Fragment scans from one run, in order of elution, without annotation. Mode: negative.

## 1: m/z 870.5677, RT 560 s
```
335.259;100.0
327.234;45.6
283.244;27.1
710.351;23.1
78.958;17.8
168.043;12.5
60.943;12.5
710.493;8.0
666.745;7.1
224.070;6.6
```

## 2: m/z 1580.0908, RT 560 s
```
255.233;100.0
301.217;45.0
277.217;33.9
710.546;20.7
279.231;19.9
253.217;19.0
740.529;18.3
301.651;16.9
764.525;15.4
281.248;12.9
```

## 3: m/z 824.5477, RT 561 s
```
255.233;100.0
301.218;96.0
257.228;29.0
60.938;22.0
702.032;18.7
770.445;17.4
60.936;17.2
158.848;14.9
151.935;13.6
219.082;13.3
```

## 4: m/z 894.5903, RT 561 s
```
277.218;100.0
349.275;50.4
702.550;13.2
112.985;8.7
258.156;6.7
471.530;6.2
```

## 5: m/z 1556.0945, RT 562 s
```
255.233;100.0
277.218;75.8
740.527;28.8
279.233;6.1
701.486;4.4
224.068;4.0
168.042;3.7
253.217;3.4
502.295;3.2
480.312;3.0
```

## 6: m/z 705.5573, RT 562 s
```
78.958;100.0
168.043;90.3
705.556;28.4
60.932;2.0
```

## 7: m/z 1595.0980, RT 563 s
```
327.231;100.0
305.246;74.7
279.232;44.4
301.217;37.0
702.170;33.5
357.280;30.2
177.554;24.0
662.367;23.3
329.245;23.1
140.011;22.7
```

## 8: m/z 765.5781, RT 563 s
```
279.233;100.0
78.958;54.3
168.043;53.5
255.234;30.9
277.218;23.6
281.250;23.0
705.555;22.3
301.219;16.8
302.221;12.9
256.237;12.9
```

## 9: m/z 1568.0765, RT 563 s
```
305.250;100.0
327.234;95.8
303.231;45.0
283.241;44.9
277.215;37.0
255.231;34.4
711.045;31.7
279.231;31.4
329.247;28.2
812.534;25.1
```

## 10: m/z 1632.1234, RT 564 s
```
277.218;100.0
279.233;91.2
281.248;86.9
255.233;68.7
301.220;47.8
218.975;35.7
790.550;23.8
307.266;16.0
766.542;16.0
329.248;15.8
```

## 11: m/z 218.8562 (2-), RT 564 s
```
174.990;100.0
198.999;58.4
60.938;41.2
178.993;41.1
198.981;39.6
94.122;19.7
139.924;19.5
132.989;18.4
230.078;18.3
104.585;17.9
```

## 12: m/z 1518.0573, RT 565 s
```
303.234;100.0
279.234;65.7
762.519;13.1
277.217;11.1
255.232;10.2
241.216;10.0
259.243;8.5
140.012;7.7
196.038;7.6
281.248;7.6
```

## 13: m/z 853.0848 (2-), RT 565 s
```
853.089;100.0
792.545;5.2
302.217;4.5
282.249;4.3
281.246;3.8
279.231;3.1
255.231;2.9
301.215;2.7
256.233;2.5
328.232;2.4
```

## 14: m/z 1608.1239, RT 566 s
```
277.218;100.0
281.249;96.0
279.233;47.3
766.542;37.5
255.233;9.2
256.236;8.7
701.958;6.5
224.069;5.9
168.044;4.7
330.045;4.6
```

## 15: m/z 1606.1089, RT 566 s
```
277.218;100.0
255.234;95.3
281.249;37.9
301.218;29.3
740.524;26.6
790.543;21.5
327.231;21.4
711.708;16.3
168.043;10.9
283.243;10.7
```

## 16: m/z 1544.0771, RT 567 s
```
279.233;100.0
303.233;98.2
281.250;43.8
277.218;36.5
301.219;32.0
241.216;23.5
710.373;20.8
255.232;18.0
762.513;17.7
329.246;15.5
```

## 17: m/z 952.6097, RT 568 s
```
327.233;100.0
357.280;82.3
283.244;45.3
78.958;29.4
702.005;20.3
839.204;17.3
425.833;14.6
116.143;13.6
99.905;12.9
```

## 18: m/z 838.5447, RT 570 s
```
303.233;100.0
331.264;41.2
712.297;39.1
301.218;31.8
269.249;28.8
78.958;22.2
60.944;21.7
267.234;20.3
255.233;18.7
140.012;17.6
```

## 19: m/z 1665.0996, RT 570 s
```
283.265;100.0
883.539;98.5
241.011;64.4
301.218;30.2
152.995;28.2
712.428;19.7
223.000;14.9
419.257;13.4
581.315;11.1
297.036;9.6
```

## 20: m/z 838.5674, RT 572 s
```
269.250;100.0
301.218;90.6
303.234;47.4
60.935;26.3
78.958;25.1
331.264;24.8
702.061;19.6
59.013;18.3
255.233;16.9
604.694;14.9
```

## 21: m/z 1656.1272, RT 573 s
```
255.233;100.0
327.234;40.1
790.541;26.0
283.243;15.8
480.309;6.5
168.043;4.7
701.867;4.2
1632.229;3.2
1278.728;2.8
224.070;2.8
```

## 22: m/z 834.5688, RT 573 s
```
327.235;100.0
281.248;94.4
78.958;84.3
152.996;65.6
283.247;41.3
301.704;32.4
277.218;30.7
464.315;29.8
702.032;28.8
774.539;24.2
```

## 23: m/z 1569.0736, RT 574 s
```
281.249;100.0
301.218;98.4
302.221;35.7
257.227;26.0
282.250;21.1
255.231;19.5
140.011;15.6
703.542;13.6
763.520;13.0
168.042;12.2
```

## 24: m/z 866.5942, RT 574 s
```
327.233;100.0
712.152;67.6
60.946;45.2
283.242;28.0
496.343;25.9
191.025;23.8
281.250;22.1
149.137;20.9
712.016;20.8
480.563;19.9
```

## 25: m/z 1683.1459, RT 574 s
```
281.249;100.0
255.233;60.9
327.234;60.0
283.244;24.5
282.252;19.4
328.234;17.4
817.562;17.0
816.565;15.0
256.235;14.5
791.549;13.5
```

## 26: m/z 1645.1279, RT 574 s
```
255.234;100.0
327.234;81.1
301.217;78.4
269.249;67.2
712.066;43.4
329.246;37.7
328.234;29.5
256.235;26.0
302.221;25.4
257.226;23.9
```

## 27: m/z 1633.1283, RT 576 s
```
255.234;100.0
281.248;64.9
277.218;60.2
327.234;38.2
256.235;20.7
283.241;19.7
712.382;19.4
282.250;15.7
328.236;15.1
303.231;15.1
```

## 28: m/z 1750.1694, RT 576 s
```
327.234;100.0
349.276;72.3
255.234;67.1
283.244;43.6
790.542;32.2
884.579;26.4
168.043;12.2
224.069;9.7
574.356;9.1
712.099;8.5
```

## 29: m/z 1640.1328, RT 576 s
```
327.234;100.0
255.233;78.0
283.242;35.0
774.545;29.1
790.545;27.9
464.316;26.9
711.309;20.8
281.247;11.0
375.229;9.7
152.996;9.6
```

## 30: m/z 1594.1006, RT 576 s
```
279.234;100.0
303.233;89.2
255.233;86.6
301.219;67.5
241.217;62.0
281.247;55.8
327.231;55.5
305.247;39.6
728.520;27.7
790.542;24.3
```

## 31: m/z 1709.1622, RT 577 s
```
281.249;100.0
327.233;42.4
282.252;22.3
283.244;17.6
816.553;16.4
328.237;14.5
817.557;14.4
712.588;7.6
168.042;5.6
506.327;5.5
```

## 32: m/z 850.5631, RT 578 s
```
255.233;100.0
327.234;69.4
283.243;28.6
60.936;18.0
60.939;16.3
702.150;11.6
168.044;11.4
834.260;10.5
91.952;10.0
733.814;9.6
```

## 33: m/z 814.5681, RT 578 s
```
279.234;100.0
267.234;60.3
269.250;29.2
277.217;24.6
305.249;22.5
329.250;13.4
78.958;12.4
281.250;11.2
331.263;10.9
701.993;8.2
```

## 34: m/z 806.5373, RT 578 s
```
349.275;100.0
255.233;57.8
277.218;40.2
152.995;29.9
78.958;19.8
391.225;11.2
301.707;8.7
140.011;6.7
327.233;6.4
60.936;6.0
```

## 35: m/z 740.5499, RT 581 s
```
288.293;100.0
241.218;37.9
277.218;18.3
282.253;12.4
278.221;10.7
281.249;10.6
152.995;10.3
279.225;10.2
740.544;8.4
78.958;7.0
```

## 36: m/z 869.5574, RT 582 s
```
303.233;100.0
403.263;98.3
78.958;98.2
241.013;92.7
869.556;62.7
60.939;20.1
223.003;18.5
259.243;17.3
377.248;14.7
701.871;14.1
```

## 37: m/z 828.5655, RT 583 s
```
241.217;100.0
288.292;83.0
241.012;65.9
828.560;35.2
78.958;34.2
152.995;28.7
377.211;21.5
60.937;20.5
96.968;16.3
702.082;15.7
```

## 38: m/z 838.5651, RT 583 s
```
301.218;100.0
269.249;80.0
257.228;17.8
60.939;17.1
329.249;12.7
60.936;12.4
78.958;11.2
331.266;10.5
778.536;10.3
494.324;9.4
```

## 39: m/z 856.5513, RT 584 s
```
349.275;100.0
327.233;12.3
281.250;10.0
283.243;9.2
60.939;8.7
78.958;7.5
140.011;5.7
307.230;5.5
636.260;5.1
696.993;4.2
```

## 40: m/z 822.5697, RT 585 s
```
279.234;100.0
269.250;51.1
152.995;34.1
78.958;32.6
335.260;29.4
270.254;13.3
60.939;12.1
405.243;11.7
327.234;9.7
702.045;9.4
```

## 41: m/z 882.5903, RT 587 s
```
279.233;100.0
335.260;37.9
78.958;11.9
241.012;7.3
822.581;6.3
434.990;5.1
446.289;4.2
```

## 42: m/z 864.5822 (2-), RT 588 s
```
301.708;100.0
269.247;86.0
1443.242;46.3
436.026;45.2
701.905;44.3
292.167;42.1
331.381;41.7
331.977;39.9
1048.223;39.6
156.399;38.6
```

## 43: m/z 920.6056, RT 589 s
```
303.233;100.0
349.276;62.3
701.578;11.7
168.043;9.7
224.068;7.2
900.493;7.1
130.995;6.8
330.077;6.7
73.102;6.2
64.084;6.1
```

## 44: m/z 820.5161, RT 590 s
```
269.249;100.0
152.995;44.2
78.958;28.7
405.242;13.5
327.235;8.4
60.938;6.8
423.252;6.3
733.476;5.6
96.968;5.2
701.534;5.1
```

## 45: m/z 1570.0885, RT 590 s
```
327.233;100.0
255.234;81.6
281.249;70.0
283.244;42.1
762.511;17.1
196.038;15.1
140.011;12.0
788.530;11.5
452.279;11.4
478.290;9.0
```

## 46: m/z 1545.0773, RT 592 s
```
255.233;100.0
327.233;58.3
283.242;26.8
328.234;20.8
256.235;19.3
710.852;14.9
452.278;13.1
763.513;10.6
762.503;9.1
284.246;7.8
```

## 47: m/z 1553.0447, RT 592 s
```
327.233;100.0
281.249;91.8
255.234;86.6
283.241;34.4
282.252;27.0
710.787;26.8
140.011;22.2
328.234;20.1
256.235;20.0
284.245;17.8
```

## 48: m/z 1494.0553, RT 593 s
```
255.233;100.0
327.233;83.5
283.243;41.5
281.250;25.4
762.516;18.6
140.012;10.7
452.280;10.2
709.882;9.2
328.234;7.2
196.037;7.0
```

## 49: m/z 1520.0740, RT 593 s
```
281.249;100.0
327.233;88.6
255.233;48.8
283.244;33.9
788.532;20.5
140.012;16.3
478.292;11.4
301.705;8.8
452.280;8.4
196.038;7.8
```

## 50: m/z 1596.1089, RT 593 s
```
281.249;100.0
327.233;77.0
255.234;49.9
283.243;33.8
269.247;24.9
253.216;24.3
301.709;21.6
788.530;15.9
303.232;13.6
277.216;12.3
```

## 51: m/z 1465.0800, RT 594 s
```
255.233;100.0
327.233;68.4
283.244;31.6
762.508;22.1
140.012;13.5
711.794;13.3
452.279;12.9
196.038;9.2
327.194;5.2
599.601;5.0
```

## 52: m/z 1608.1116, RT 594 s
```
281.249;100.0
327.234;57.2
303.234;44.4
255.234;31.7
283.242;30.2
301.708;16.6
788.528;14.9
478.295;13.3
766.548;10.4
711.740;9.4
```

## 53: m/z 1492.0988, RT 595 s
```
281.249;100.0
327.234;66.6
282.252;31.9
283.244;30.1
328.235;20.4
788.537;15.9
789.537;15.1
284.244;14.0
140.011;12.3
709.639;12.2
```

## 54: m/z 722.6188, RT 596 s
```
78.958;100.0
168.043;72.5
722.619;34.5
302.221;12.7
301.217;8.9
303.225;8.0
152.995;4.8
60.936;3.6
140.011;3.0
258.232;2.8
```

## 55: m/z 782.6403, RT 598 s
```
78.958;100.0
168.042;83.1
722.620;60.7
701.814;11.5
60.940;9.9
60.937;6.6
622.844;5.6
775.944;5.4
61.046;5.2
55.036;5.2
```

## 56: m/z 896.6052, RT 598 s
```
279.234;100.0
349.275;38.8
78.958;5.9
701.818;5.1
168.043;4.0
836.577;3.8
673.297;3.4
512.180;3.3
435.805;3.1
386.839;3.0
```

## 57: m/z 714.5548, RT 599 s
```
89.023;100.0
59.013;96.9
71.013;51.3
119.034;35.3
101.024;34.7
113.024;24.5
534.490;18.8
60.938;15.3
702.079;12.8
60.941;10.1
```

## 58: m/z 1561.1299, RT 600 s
```
279.233;100.0
255.233;95.0
743.544;22.1
742.544;20.7
256.236;19.9
280.237;19.1
281.247;11.5
253.216;9.1
702.178;5.5
168.042;5.1
```

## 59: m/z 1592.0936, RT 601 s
```
283.265;100.0
152.995;39.9
419.259;24.3
747.500;11.4
437.268;9.7
327.231;6.7
710.927;6.5
834.538;3.2
463.227;3.1
419.206;2.4
```

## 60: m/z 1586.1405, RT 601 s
```
279.234;100.0
255.233;46.1
281.249;40.7
768.560;12.7
742.542;12.6
301.653;5.1
168.043;3.5
255.205;2.7
281.216;2.6
710.977;2.5
```

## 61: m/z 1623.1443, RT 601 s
```
279.234;100.0
255.233;74.7
269.250;56.1
327.233;40.8
710.224;27.8
283.242;21.5
280.235;19.3
256.236;16.5
743.547;14.6
804.565;14.6
```

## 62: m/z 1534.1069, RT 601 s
```
255.233;100.0
279.233;66.7
253.218;62.3
742.538;21.1
716.527;15.9
710.197;10.7
269.247;9.5
301.214;6.4
168.043;4.9
707.611;4.3
```

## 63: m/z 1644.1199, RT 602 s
```
283.265;100.0
241.012;73.4
886.555;66.0
885.554;61.1
303.234;52.0
152.995;30.6
284.268;23.0
223.001;16.6
712.433;15.7
419.255;13.4
```

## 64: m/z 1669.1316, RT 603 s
```
283.265;100.0
885.551;81.2
241.012;54.7
303.233;47.0
152.995;28.9
419.256;16.5
223.002;16.3
581.311;13.4
711.808;11.4
297.036;8.0
```

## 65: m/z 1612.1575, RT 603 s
```
279.233;100.0
281.249;85.5
768.556;25.1
301.652;9.2
711.818;7.8
255.232;7.0
280.236;3.7
506.322;3.4
168.042;3.3
224.069;2.8
```

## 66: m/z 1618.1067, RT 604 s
```
283.265;100.0
152.995;40.3
419.257;20.1
747.499;12.3
437.268;9.7
327.230;6.6
241.011;4.0
701.920;3.1
886.563;3.0
284.265;2.5
```

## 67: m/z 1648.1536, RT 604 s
```
279.233;100.0
281.250;63.3
269.248;40.3
327.234;35.7
768.564;20.7
804.565;17.6
710.242;16.5
283.240;10.6
494.325;6.8
657.052;6.6
```

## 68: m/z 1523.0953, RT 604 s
```
303.234;100.0
255.233;71.5
281.249;51.2
304.238;28.5
279.233;26.9
241.218;20.5
256.234;16.1
301.653;14.2
282.250;13.4
140.011;12.0
```

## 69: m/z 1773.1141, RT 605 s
```
283.265;100.0
885.552;84.7
886.557;76.5
241.012;70.0
303.234;51.3
152.995;34.4
419.257;17.8
284.268;17.4
581.311;17.2
304.238;14.2
```

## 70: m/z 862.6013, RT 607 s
```
709.832;100.0
709.973;63.2
60.946;60.8
213.014;49.9
311.320;28.1
156.205;27.8
```

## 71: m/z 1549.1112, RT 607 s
```
281.249;100.0
303.233;92.1
255.234;39.0
282.250;33.0
304.234;30.0
329.248;22.9
279.231;20.5
241.216;17.5
256.234;14.6
701.714;13.1
```

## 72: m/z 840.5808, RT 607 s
```
303.234;100.0
269.249;74.0
711.130;23.3
333.281;20.1
78.958;14.0
259.244;13.2
60.945;10.9
60.948;9.1
711.261;8.8
327.231;8.8
```

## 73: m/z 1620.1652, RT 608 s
```
279.234;100.0
281.250;87.3
327.234;36.7
283.268;34.9
152.995;29.6
776.563;27.4
768.567;27.1
284.267;18.6
419.256;14.7
377.246;12.5
```

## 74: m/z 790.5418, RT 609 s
```
281.249;100.0
329.250;47.0
241.217;32.2
253.217;20.3
255.233;19.7
269.248;13.1
60.940;9.1
78.958;8.9
702.103;8.2
60.937;7.4
```

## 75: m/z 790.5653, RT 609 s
```
281.249;100.0
329.249;54.6
241.217;50.5
253.217;26.2
255.232;22.4
269.249;16.8
78.958;13.5
267.233;11.0
140.011;10.3
60.940;7.8
```

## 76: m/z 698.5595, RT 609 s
```
59.013;100.0
89.023;94.4
101.024;49.4
71.013;44.6
119.034;34.2
536.505;30.2
280.265;25.0
113.023;20.6
237.223;16.5
60.947;13.3
```

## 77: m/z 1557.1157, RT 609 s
```
303.233;100.0
281.249;98.6
255.233;38.4
304.237;33.9
282.250;24.9
301.656;19.9
710.763;19.3
329.247;16.6
241.216;16.1
327.232;12.1
```

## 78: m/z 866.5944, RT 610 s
```
329.250;100.0
269.249;93.2
60.937;23.6
701.962;16.5
224.070;11.9
285.260;10.0
90.069;7.3
```

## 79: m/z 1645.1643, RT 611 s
```
283.267;100.0
284.270;46.1
152.995;44.6
255.233;44.3
327.234;44.0
329.249;29.8
419.258;25.9
301.218;24.8
792.561;16.4
466.332;14.3
```

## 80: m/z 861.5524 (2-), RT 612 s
```
283.264;100.0
279.233;92.2
241.012;61.1
861.562;37.2
78.958;34.5
152.995;25.5
301.655;17.4
60.938;17.2
223.002;14.4
96.969;12.2
```

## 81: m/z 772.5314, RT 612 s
```
327.234;100.0
283.243;56.7
462.299;44.2
78.958;43.6
140.011;30.4
60.938;27.7
59.013;22.9
196.038;18.8
444.289;15.7
329.251;15.5
```

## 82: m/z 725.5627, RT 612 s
```
78.958;100.0
168.043;80.3
725.562;37.4
60.939;4.2
```

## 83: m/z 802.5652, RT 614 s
```
279.233;100.0
255.234;69.2
281.249;39.7
253.217;33.1
295.265;16.3
78.958;13.7
60.941;12.3
279.265;9.9
742.536;9.6
168.043;9.2
```

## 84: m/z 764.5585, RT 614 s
```
241.218;100.0
255.233;82.1
303.233;71.4
281.249;51.4
215.147;41.4
215.121;38.6
301.219;27.2
78.958;15.5
283.265;15.5
60.889;10.8
```

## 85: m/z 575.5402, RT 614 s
```
215.115;100.0
215.141;51.2
529.533;31.7
266.250;30.5
60.889;29.5
244.269;12.5
105.964;11.0
240.234;11.0
212.040;10.7
337.248;10.2
```

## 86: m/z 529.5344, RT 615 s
```
266.250;100.0
223.207;40.5
244.267;28.9
529.534;26.1
240.234;19.7
241.217;16.4
270.282;15.9
282.244;14.2
499.522;12.0
481.513;6.3
```

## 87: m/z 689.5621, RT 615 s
```
78.958;100.0
168.043;86.7
689.562;40.4
60.937;4.5
255.234;2.3
335.650;2.2
```

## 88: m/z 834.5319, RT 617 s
```
283.265;100.0
152.995;48.0
78.958;26.0
419.259;16.3
437.269;8.5
60.938;6.7
327.233;5.6
60.941;4.3
96.969;3.7
284.269;3.4
```

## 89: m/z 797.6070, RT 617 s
```
288.293;100.0
241.218;38.6
301.705;6.4
60.937;6.3
737.582;6.2
168.043;5.7
702.263;5.5
224.070;4.1
78.958;4.0
326.785;2.3
```

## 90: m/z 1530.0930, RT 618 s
```
327.234;100.0
283.242;44.4
436.284;33.3
746.515;23.4
418.272;11.7
140.011;11.2
196.038;9.9
229.195;8.5
239.237;7.6
269.249;5.6
```

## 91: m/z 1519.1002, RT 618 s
```
327.234;100.0
283.243;41.2
328.235;29.3
436.283;19.7
709.880;17.4
746.523;15.7
196.038;14.8
140.011;14.1
229.195;13.0
279.232;11.9
```

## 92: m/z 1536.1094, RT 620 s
```
301.219;100.0
283.265;87.7
267.234;32.7
255.234;31.7
281.249;31.2
279.231;26.7
764.527;21.5
301.658;19.1
257.226;18.9
241.217;17.9
```

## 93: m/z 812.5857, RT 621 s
```
303.234;100.0
78.958;27.8
152.995;23.6
284.269;19.6
283.265;17.1
466.331;16.6
60.942;8.7
448.319;8.2
752.556;7.7
259.244;7.4
```

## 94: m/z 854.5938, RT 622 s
```
305.249;100.0
277.217;95.3
331.266;70.6
281.249;69.0
255.234;65.0
301.704;54.2
309.282;54.1
60.938;36.6
702.221;36.4
60.941;31.8
```

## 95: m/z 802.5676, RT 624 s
```
279.233;100.0
255.234;66.4
295.264;33.3
327.234;23.8
281.251;17.2
702.110;15.0
168.043;11.9
742.542;11.7
60.941;11.1
283.243;10.9
```

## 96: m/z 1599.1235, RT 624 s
```
301.218;100.0
283.265;88.5
255.233;26.0
302.221;23.0
329.249;21.5
284.268;21.0
257.226;16.6
764.528;16.5
140.011;16.1
480.310;11.4
```

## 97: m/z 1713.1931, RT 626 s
```
283.268;100.0
327.233;78.0
819.573;25.5
818.573;25.2
284.270;24.7
328.237;20.8
508.343;12.9
224.068;9.4
509.346;8.4
168.043;7.3
```

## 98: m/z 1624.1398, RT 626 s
```
281.249;100.0
329.249;97.7
283.267;41.4
255.234;29.8
267.234;28.0
285.257;22.3
327.230;22.2
301.215;21.4
790.549;20.0
711.899;17.3
```

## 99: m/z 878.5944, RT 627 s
```
283.268;100.0
327.234;66.2
467.126;13.2
702.303;12.0
78.958;10.9
702.457;10.8
161.800;9.8
143.939;9.6
```

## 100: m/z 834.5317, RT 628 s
```
283.265;100.0
152.995;52.9
78.958;30.2
419.258;20.4
301.706;9.9
437.268;7.1
327.230;6.4
60.940;6.1
96.969;4.7
702.480;3.8
```

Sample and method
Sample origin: Danio rerio
Acquired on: Thermo Q Exactive HF-X Orbitrap
Study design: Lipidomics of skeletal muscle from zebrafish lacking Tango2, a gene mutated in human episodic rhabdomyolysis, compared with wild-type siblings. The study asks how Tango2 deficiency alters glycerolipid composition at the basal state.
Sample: genotype: tango2 mutant; method: reversed phase C18, positive/negative switching, lipidomics; material: muscle; time: 4 weeks; chromatography: Reversed phase; ACQUITY UPLC BEH C18 (100 x 2.1mm,1.7um)
Dataset: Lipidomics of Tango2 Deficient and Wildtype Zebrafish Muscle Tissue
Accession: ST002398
